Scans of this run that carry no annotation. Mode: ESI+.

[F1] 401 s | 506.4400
strong (>30%): 311.2980
medium (5-30%): 95.0893 109.1012 123.1141 135.1106 151.1310 165.0847 183.1251 233.9038 312.2716 430.2148 461.3866 503.3052 503.3868

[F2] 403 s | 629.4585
strong (>30%): 629.4633
medium (5-30%): 95.0865 121.1094 183.1389 215.1288 265.1450 309.2755 311.2972 485.3285
weak (<5%): 85.0988 108.0828 148.0735 199.1347 606.9380

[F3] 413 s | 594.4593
strong (>30%): 311.2950
medium (5-30%): 312.2990 592.4240
weak (<5%): 81.0700 87.0425 133.0872 313.3006 315.1468 378.2258 533.3779 549.4500 553.4117 591.3895 592.3861

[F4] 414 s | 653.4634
strong (>30%): 653.4597
weak (<5%): 85.1007 87.0449 121.0975 127.1465 155.1072 284.1766 285.2734 330.1912 339.3268 397.2175 650.4650 651.4553 651.5460

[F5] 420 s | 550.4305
strong (>30%): 311.2941
medium (5-30%): 312.3001
weak (<5%): 163.1494 179.1176 225.1237 467.3770 547.3561 550.4291

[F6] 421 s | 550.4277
strong (>30%): 311.2946
medium (5-30%): 312.3008
weak (<5%): 87.0429 123.1179 133.1019 184.2096 205.1142 225.1170 295.2292 309.2537 421.3169 439.3069 505.4077 531.4165

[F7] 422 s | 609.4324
strong (>30%): 609.4341
medium (5-30%): 607.4201
weak (<5%): 95.0843 127.1409 164.1518 193.1079 197.2309 276.1558 299.2996 300.2974 322.1618 357.3271 551.4309 606.4427

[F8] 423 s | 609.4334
strong (>30%): 607.4180 609.4337
weak (<5%): 87.0813 95.0836 113.1336 175.1314 197.2295 283.2632 311.2945 322.1667 339.3251 371.3694 547.3903 606.4460

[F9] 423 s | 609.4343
strong (>30%): 607.4160 609.4351
weak (<5%): 103.0766 218.1481 276.1575 299.2907 311.2910 322.1665 371.3718 434.2878 487.3727 547.4036 548.3993 606.4474

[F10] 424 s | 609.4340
strong (>30%): 607.4234 609.4338
medium (5-30%): 311.2921 322.1660 323.1654 434.2844 606.4413
weak (<5%): 111.1147 121.1066 199.1303 217.1215 258.1523 276.1593 547.3976

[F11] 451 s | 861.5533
strong (>30%): 163.1120 415.1758 471.2381 527.2996
medium (5-30%): 147.0796 149.0591 164.1158 219.1741 416.1783 429.3749 472.2398 528.3062 581.2344 637.3015

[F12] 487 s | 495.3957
strong (>30%): 98.9840
medium (5-30%): 116.9950 267.1721 495.4008
weak (<5%): 264.2699 457.3358

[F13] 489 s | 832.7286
strong (>30%): 832.7242
medium (5-30%): 227.2008 255.2325 283.2633 284.2672 311.2943
weak (<5%): 87.0427 117.0898 199.1306 256.2386 297.2368 309.2792 312.2950 829.5712

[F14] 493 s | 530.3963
strong (>30%): 164.0834 165.0906 430.3798 431.3833
medium (5-30%): 137.0956 166.0967 177.0930 205.1237
weak (<5%): 121.0651 135.0811 136.0881 153.0901 347.3743 528.3969

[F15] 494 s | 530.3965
strong (>30%): 165.0910 430.3804 431.3872
medium (5-30%): 136.0865 137.0960 164.0838 166.0955
weak (<5%): 105.0018 169.1937 177.1330 205.1230 219.1468 265.1146 345.2044

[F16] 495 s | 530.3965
strong (>30%): 165.0908 430.3808
medium (5-30%): 164.0810 431.3835
weak (<5%): 121.0640 122.0713 136.0881 137.0982 166.0947 205.1210

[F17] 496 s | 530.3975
strong (>30%): 165.0912 430.3800
medium (5-30%): 121.0623 137.0968 164.0839 166.0955 381.3681 431.3880
weak (<5%): 85.1023 123.0829 136.0921 165.0544 329.2359 527.4477

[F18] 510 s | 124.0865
strong (>30%): 124.0859
medium (5-30%): 83.0618

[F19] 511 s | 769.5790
strong (>30%): 769.5797
medium (5-30%): 311.2980 610.4794 765.6208 766.6294 767.6360
weak (<5%): 87.0453 117.0908 164.0753 283.2611 294.1310 312.2999 368.2030 507.3510

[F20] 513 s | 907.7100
strong (>30%): 255.2318 283.2627
medium (5-30%): 227.2011 256.2359 284.2669 311.2932
weak (<5%): 299.2552 312.2962 327.2918 387.3098

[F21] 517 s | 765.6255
strong (>30%): 765.6226
weak (<5%): 117.0903 164.0711 179.0349 199.1339 246.1496 279.0835 283.2572 290.1404 311.2936 325.2758 336.1444 424.2666 554.3964

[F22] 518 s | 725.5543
strong (>30%): 725.5532
weak (<5%): 98.9845 101.0980 173.1001 227.1877 283.2610 284.2605 311.2959 521.7748 664.4570 721.5582 722.5313 722.5635 723.6130

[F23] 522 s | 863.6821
strong (>30%): 227.2009 255.2313 283.2632 311.2949
medium (5-30%): 256.2338 284.2657 297.2809 312.2976
weak (<5%): 117.0907 228.2007 285.2704

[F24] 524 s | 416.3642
strong (>30%): 151.0754 416.3656
medium (5-30%): 123.0808 150.0682 152.0808 177.0907 191.1055 205.1226
weak (<5%): 122.0704 135.0786 163.0768 192.1073 387.3375 414.3900

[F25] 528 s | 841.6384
strong (>30%): 841.6381
medium (5-30%): 283.2618
weak (<5%): 227.2027 255.2331 256.2350 257.2395 284.2661 311.2971 837.6834 838.6945

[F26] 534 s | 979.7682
strong (>30%): 283.2635
medium (5-30%): 255.2320 284.2662 311.2949
weak (<5%): 256.2347 312.2986

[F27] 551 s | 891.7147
strong (>30%): 283.2631
medium (5-30%): 255.2313 284.2660 311.2944
weak (<5%): 256.2366 285.2688 312.2985

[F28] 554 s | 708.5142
strong (>30%): 439.2047 495.2655 663.4506 664.4573
medium (5-30%): 251.0486 327.0805 383.1421 440.1994 496.2707 551.3313 552.3269 607.3911 665.4653 708.5071

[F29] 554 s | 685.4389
strong (>30%): 685.4380
medium (5-30%): 283.2645 665.4586 666.6430
weak (<5%): 95.0851 269.2421 282.2789 284.2800 318.2998 329.0887 467.0737 485.3030 667.6396 682.5530

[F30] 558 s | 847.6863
strong (>30%): 283.2631
medium (5-30%): 255.2322 284.2661 311.2939
weak (<5%): 256.2363 312.2954

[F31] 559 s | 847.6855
strong (>30%): 283.2628
medium (5-30%): 255.2330 284.2659 311.2935
weak (<5%): 285.2732 312.2982

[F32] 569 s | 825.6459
strong (>30%): 825.6452
weak (<5%): 255.2345 283.2631 284.2653 312.2967 821.6956 822.7062

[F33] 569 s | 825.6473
strong (>30%): 825.6465
weak (<5%): 271.8867 283.2689 284.2667 285.2669 311.2959 569.3848 597.4461 821.6969 822.7054 823.5400

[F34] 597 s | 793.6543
strong (>30%): 793.6530
weak (<5%): 89.0635 128.1136 130.0793 145.1022 311.2962 312.2972 313.3100 480.8731 491.4848 790.6239 791.5305 791.5670

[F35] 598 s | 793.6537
strong (>30%): 793.6530
weak (<5%): 311.2957 312.2969 748.4793 790.6207

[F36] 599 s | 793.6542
strong (>30%): 793.6533
weak (<5%): 311.2939 312.2977 509.3841 510.3940 789.7053

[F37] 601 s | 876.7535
strong (>30%): 876.7513
medium (5-30%): 283.2625 311.2939 313.2751
weak (<5%): 117.0908 204.1246 284.2705 309.2772 312.3032 693.6560 710.6503 711.6684 872.6567 873.6459

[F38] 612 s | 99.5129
strong (>30%): 97.0095
medium (5-30%): 88.0051 89.9485 92.9508
weak (<5%): 97.0808

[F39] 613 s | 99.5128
strong (>30%): 97.0093 98.0087
medium (5-30%): 79.0010 83.9966 87.0063 88.0044 96.0070

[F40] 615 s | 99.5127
strong (>30%): 87.0036 96.0092 97.0104
medium (5-30%): 74.9392 88.0046
weak (<5%): 77.9975 78.9995 79.0196 83.9966 87.0264 90.9515 92.9497 97.0606 97.1011

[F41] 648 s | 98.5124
strong (>30%): 86.0073 87.0042 96.0080
medium (5-30%): 92.8931 95.0084

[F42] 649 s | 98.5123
strong (>30%): 87.0044 96.0084
medium (5-30%): 86.0067 96.0607

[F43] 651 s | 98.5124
strong (>30%): 87.0055 96.0105
medium (5-30%): 74.9550 88.0059 88.9520 95.0105

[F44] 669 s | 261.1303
strong (>30%): 261.1296
medium (5-30%): 148.9749 189.8690 192.0092 204.0068 225.1590 238.9520 254.8920 255.9226
weak (<5%): 206.0686

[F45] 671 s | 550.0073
strong (>30%): 115.9591 133.9687 246.9227 247.9288
medium (5-30%): 95.0103 108.9597 151.9820 185.9472 245.9343 264.9320 265.9381 319.9353 497.9751 526.9924

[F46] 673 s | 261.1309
strong (>30%): 105.0688 164.9731 186.9321 210.0194 220.1631 249.8854 259.1100

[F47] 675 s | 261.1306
strong (>30%): 261.1290
medium (5-30%): 190.9751 200.2041 214.9263 219.9491 249.0459 255.9096 259.1169

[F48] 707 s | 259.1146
strong (>30%): 259.1149
medium (5-30%): 150.1038 229.9089 240.2699

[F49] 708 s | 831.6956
strong (>30%): 283.2637 311.2940
medium (5-30%): 284.2662 312.2977

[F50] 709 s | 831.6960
strong (>30%): 283.2628 311.2944
medium (5-30%): 284.2648 312.2963
weak (<5%): 285.2722

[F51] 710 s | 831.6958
strong (>30%): 283.2627 311.2943
medium (5-30%): 284.2667 312.2979
weak (<5%): 313.2999

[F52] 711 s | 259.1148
strong (>30%): 259.1156
medium (5-30%): 170.1080 185.8741 191.1825

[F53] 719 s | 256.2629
strong (>30%): 256.2614
medium (5-30%): 83.0506 109.0992 125.0958 135.1215 144.1327 189.0179 203.9403 233.2298 233.8896

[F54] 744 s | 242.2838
strong (>30%): 242.2819
medium (5-30%): 226.8921

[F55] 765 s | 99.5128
strong (>30%): 87.0045 96.0089 97.0104
medium (5-30%): 88.0046

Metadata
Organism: Homo sapiens
Acquired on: maXis
Run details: method: RP C18 LC-MS/MS positive, maXis qTOF; extract: 90% ethanol; material: feces (swab extract)
Project: AMG 500 antibiotics 09222016
Accession: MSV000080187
